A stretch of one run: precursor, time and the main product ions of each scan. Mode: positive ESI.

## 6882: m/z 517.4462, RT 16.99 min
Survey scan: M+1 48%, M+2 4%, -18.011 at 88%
83.026 93
91.999 92
246.102 92
375.988 94
387.978 100

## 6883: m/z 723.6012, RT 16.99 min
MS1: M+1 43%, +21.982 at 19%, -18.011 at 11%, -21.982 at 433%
60.983 7
121.113 8
149.972 9
166.825 8
212.138 10
483.223 9
723.599 100

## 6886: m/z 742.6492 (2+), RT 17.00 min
71.085 9
74.390 8
81.070 17
95.085 19
109.101 18
111.900 8
121.102 9
123.117 9
134.250 8
147.116 27
149.132 12
161.132 27
174.312 8
175.146 16
215.178 10
215.649 8
243.211 9
369.350 100
395.344 8

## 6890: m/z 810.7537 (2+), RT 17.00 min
57.070 86
67.054 27
67.906 18
69.070 29
71.085 91
77.471 21
80.940 23
81.070 65
83.085 50
85.101 50
95.085 95
97.101 34
109.101 61
112.119 25
114.107 23
132.531 21
187.766 22
241.032 25
311.030 23
354.829 27
485.569 25
505.717 27
537.485 100
551.501 65
564.798 28

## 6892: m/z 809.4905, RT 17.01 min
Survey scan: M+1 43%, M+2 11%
57.070 100
67.054 36
71.085 90
81.070 92
83.085 61
85.101 66
86.123 32
95.085 92
97.101 93
109.101 74
230.155 40
295.719 34
340.005 56
355.983 34

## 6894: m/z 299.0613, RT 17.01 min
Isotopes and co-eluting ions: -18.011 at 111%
73.047 7
91.057 10
135.002 9
138.183 5
211.093 7
267.016 8
268.996 17
281.060 10
283.048 49
285.027 100
299.064 29

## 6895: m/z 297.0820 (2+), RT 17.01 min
73.047 2
91.057 4
225.042 3
266.999 3
281.050 10
283.030 19
299.061 100

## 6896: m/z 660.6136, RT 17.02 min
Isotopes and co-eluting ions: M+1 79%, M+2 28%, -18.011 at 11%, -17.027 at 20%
91.998 6
153.003 20
155.018 18
171.014 100
218.153 3
232.153 3
273.076 3
329.060 4
391.304 32
643.587 24
643.770 4

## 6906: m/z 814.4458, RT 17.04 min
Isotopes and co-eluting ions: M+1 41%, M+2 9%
77.092 54
184.073 100
215.885 58
230.265 58
504.415 57
505.028 56
540.293 65
648.720 62

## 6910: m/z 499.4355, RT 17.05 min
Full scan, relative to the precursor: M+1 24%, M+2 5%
52.072 2
113.866 3
137.008 4
153.003 19
155.019 18
171.014 100
221.101 3
223.118 8
239.113 19
353.178 3
391.305 7
475.400 11
485.040 2

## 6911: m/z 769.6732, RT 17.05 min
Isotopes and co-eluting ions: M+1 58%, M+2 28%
173.942 16
198.993 14
213.006 31
214.986 35
229.001 100
673.126 16
769.670 18

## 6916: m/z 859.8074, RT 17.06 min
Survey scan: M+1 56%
64.017 32
67.054 53
95.086 43
198.860 42
355.438 38
421.145 41
560.523 100
588.556 53

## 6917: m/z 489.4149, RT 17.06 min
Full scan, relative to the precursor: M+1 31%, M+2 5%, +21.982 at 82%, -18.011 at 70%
71.895 63
112.986 65
145.934 72
173.834 85
324.700 79
445.665 83
484.448 100
485.666 90

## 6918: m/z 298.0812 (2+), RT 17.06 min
282.051 9
284.030 20
300.061 100

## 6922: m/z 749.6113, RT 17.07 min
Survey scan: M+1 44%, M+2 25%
77.036 33
381.266 95
609.281 42
749.603 100

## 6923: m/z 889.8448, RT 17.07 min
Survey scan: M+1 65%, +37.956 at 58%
69.070 37
81.070 61
83.086 30
95.085 28
109.101 46
111.927 27
134.899 28
137.139 25
194.884 29
265.253 37
358.022 34
590.559 100
606.538 58
831.328 35

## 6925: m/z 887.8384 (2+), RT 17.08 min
66.451 33
67.054 29
81.070 39
82.927 27
83.085 36
95.085 55
99.686 30
104.064 30
120.829 28
141.116 38
227.536 29
491.558 33
580.516 38
587.556 36
588.552 100
606.547 51

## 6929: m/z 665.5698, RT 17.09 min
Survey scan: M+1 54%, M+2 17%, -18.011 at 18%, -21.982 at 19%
77.973 19
100.112 74
173.938 23
271.917 22
381.384 97
383.398 100
453.375 21
647.641 58
665.563 58

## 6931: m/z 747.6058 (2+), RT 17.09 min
52.753 19
55.806 19
57.038 17
126.688 22
133.212 27
133.733 26
148.345 25
223.161 26
280.231 24
379.260 100
392.520 24
698.062 32
738.273 27
761.005 33

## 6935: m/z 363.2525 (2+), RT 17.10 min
57.070 91
99.117 4
104.992 3
149.023 100
249.763 2

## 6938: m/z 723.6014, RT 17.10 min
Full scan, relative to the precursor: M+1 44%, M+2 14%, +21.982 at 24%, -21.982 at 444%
110.025 10
141.999 11
149.841 11
175.146 11
189.012 11
273.092 10
396.032 10
481.689 12
552.548 10
697.960 12
723.600 100

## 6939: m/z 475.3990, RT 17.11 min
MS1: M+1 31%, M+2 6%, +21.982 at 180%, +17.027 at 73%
64.977 23
116.085 19
171.013 100
227.977 18
328.907 17
417.368 20

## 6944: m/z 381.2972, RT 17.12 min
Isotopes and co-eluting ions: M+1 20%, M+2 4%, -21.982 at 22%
76.099 60
81.985 68
214.987 67
381.293 100

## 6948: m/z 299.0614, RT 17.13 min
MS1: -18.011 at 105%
50.934 4
57.070 4
62.981 6
73.047 11
91.057 13
135.002 12
214.884 5
268.996 15
272.059 5
281.054 7
283.048 38
284.030 7
285.027 100
299.064 31

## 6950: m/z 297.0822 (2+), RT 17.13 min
73.047 2
91.057 3
225.042 2
266.999 3
281.050 10
283.030 19
299.061 100

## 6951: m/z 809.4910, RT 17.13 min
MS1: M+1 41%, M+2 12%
81.069 100
88.938 76
91.998 84
276.342 85
604.600 96

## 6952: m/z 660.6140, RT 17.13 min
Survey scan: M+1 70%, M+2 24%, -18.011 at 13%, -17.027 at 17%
53.064 3
153.003 19
155.019 26
171.014 100
236.297 4
355.178 4
391.306 31
426.841 5
550.324 5
579.886 5
643.587 19

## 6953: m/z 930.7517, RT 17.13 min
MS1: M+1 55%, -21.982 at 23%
81.070 57
95.085 69
97.101 88
217.792 79
257.795 57
428.503 67
505.541 86
568.596 69
648.498 66
930.750 100

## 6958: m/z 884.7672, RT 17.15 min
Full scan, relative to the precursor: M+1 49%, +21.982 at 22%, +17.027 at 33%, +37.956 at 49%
83.085 39
91.991 49
109.101 28
121.101 26
140.045 25
422.744 32
483.837 30
484.424 34
566.272 29
585.543 87
874.320 36
884.762 100

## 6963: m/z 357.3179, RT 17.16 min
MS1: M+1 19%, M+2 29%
58.065 2
61.011 7
66.096 2
75.026 3
77.005 14
79.021 5
91.992 6
93.036 4
95.016 100
105.037 7
113.027 4
117.073 5
123.041 3
131.089 3
197.078 3
209.078 4
224.054 3
319.382 3

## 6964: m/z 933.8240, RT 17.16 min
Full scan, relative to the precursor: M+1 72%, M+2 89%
67.054 52
79.000 50
81.070 100
100.111 54
121.960 66
319.122 68
354.872 59
588.557 97
867.320 78

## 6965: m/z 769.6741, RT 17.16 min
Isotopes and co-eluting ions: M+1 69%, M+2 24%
57.070 28
130.886 23
197.010 35
201.219 22
213.006 38
214.986 100
229.001 83
246.770 23
349.284 23
394.713 23
395.130 23
769.663 40

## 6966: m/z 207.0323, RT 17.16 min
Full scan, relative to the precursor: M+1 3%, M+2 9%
60.056 100
64.977 29
81.069 27
82.922 27
91.992 36
95.085 37
142.120 30
181.095 27
207.032 64

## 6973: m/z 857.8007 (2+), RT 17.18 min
67.054 37
69.070 36
69.316 35
69.324 31
71.085 30
72.366 29
95.086 49
124.750 39
136.414 33
161.358 38
174.297 38
251.881 41
342.008 35
483.432 42
558.518 100
586.542 54

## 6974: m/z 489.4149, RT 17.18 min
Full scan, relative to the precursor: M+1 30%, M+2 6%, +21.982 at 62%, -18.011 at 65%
69.902 67
88.915 70
144.027 82
249.790 100

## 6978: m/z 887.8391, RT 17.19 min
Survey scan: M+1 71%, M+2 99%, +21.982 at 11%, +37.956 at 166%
67.054 38
81.070 36
83.085 27
95.085 42
109.101 40
135.117 26
588.554 100
606.543 43
698.158 41
745.112 30
838.655 33

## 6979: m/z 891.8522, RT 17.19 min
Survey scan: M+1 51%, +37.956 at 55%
72.065 30
81.070 45
96.002 34
205.135 43
592.568 100
608.538 42
698.466 63

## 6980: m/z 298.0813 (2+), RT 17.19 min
91.057 3
267.998 4
282.051 12
284.031 20
300.061 100

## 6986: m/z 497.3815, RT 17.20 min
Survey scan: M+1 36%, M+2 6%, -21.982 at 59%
63.050 32
66.904 32
95.008 35
392.654 45
497.375 100

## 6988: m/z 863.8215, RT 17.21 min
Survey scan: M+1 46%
63.904 49
64.050 50
83.085 63
95.085 74
103.012 58
131.158 57
201.157 50
229.271 56
229.994 61
272.717 57
358.327 58
378.162 61
469.252 68
505.417 69
564.538 100
626.965 68
630.529 59

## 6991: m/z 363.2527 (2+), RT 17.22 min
57.070 79
99.116 4
104.992 3
149.023 100

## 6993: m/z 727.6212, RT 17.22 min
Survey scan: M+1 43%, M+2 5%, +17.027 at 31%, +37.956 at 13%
67.054 39
82.871 39
91.970 44
101.129 43
171.014 46
229.849 45
286.167 50
313.664 49
502.090 66
727.611 100

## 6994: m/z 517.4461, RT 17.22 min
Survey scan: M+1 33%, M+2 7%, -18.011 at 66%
91.992 100
123.041 68
173.933 56
244.804 62
418.162 79

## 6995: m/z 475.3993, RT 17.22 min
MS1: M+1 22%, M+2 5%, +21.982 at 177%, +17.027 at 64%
92.928 26
121.145 27
123.042 37
138.091 27
171.013 100
272.826 34

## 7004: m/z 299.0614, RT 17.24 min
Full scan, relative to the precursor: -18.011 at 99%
57.070 5
60.092 4
62.982 8
73.046 7
80.948 5
82.945 6
91.057 9
101.140 5
135.003 8
149.020 5
227.039 6
267.017 13
268.996 13
283.049 42
285.027 100
299.064 30

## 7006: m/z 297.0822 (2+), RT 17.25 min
73.047 2
91.057 3
225.042 2
266.999 4
281.050 11
283.030 20
299.061 100

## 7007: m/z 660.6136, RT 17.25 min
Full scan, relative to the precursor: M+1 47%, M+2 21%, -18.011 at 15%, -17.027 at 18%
60.081 3
77.099 4
127.996 4
153.003 20
155.019 23
171.014 100
226.857 5
391.305 36
407.302 5
643.584 16

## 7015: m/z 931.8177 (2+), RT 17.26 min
67.054 54
76.332 37
81.070 54
89.006 38
94.335 44
103.348 44
107.118 47
109.101 38
121.101 48
135.117 50
160.190 49
189.539 43
227.941 41
411.588 50
555.919 55
586.544 100

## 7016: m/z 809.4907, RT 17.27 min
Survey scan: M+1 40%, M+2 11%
60.419 81
65.288 74
143.722 82
158.598 85
162.492 87
218.360 100
251.472 77
265.511 91
280.674 81
568.337 88
725.540 92

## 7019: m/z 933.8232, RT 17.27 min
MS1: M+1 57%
67.054 55
69.070 35
81.070 68
100.110 48
109.101 81
208.156 47
243.940 46
282.059 46
355.781 45
455.396 52
588.555 100

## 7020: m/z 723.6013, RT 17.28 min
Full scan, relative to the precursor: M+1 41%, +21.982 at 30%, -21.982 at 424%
198.999 10
218.950 10
293.963 12
365.006 9
384.773 11
401.461 10
481.039 12
578.847 11
619.329 10
628.982 11
631.158 11
658.144 13
723.598 100

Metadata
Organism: Homo sapiens
Mass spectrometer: Thermo Q Exactive Orbitrap
Method: reversed phase C18, positive mode
Time: 24 hours
Treatment: 13C3 serine tracer
Genotype: wild type
Strain: A549
Material: lung cancer cells
Dataset: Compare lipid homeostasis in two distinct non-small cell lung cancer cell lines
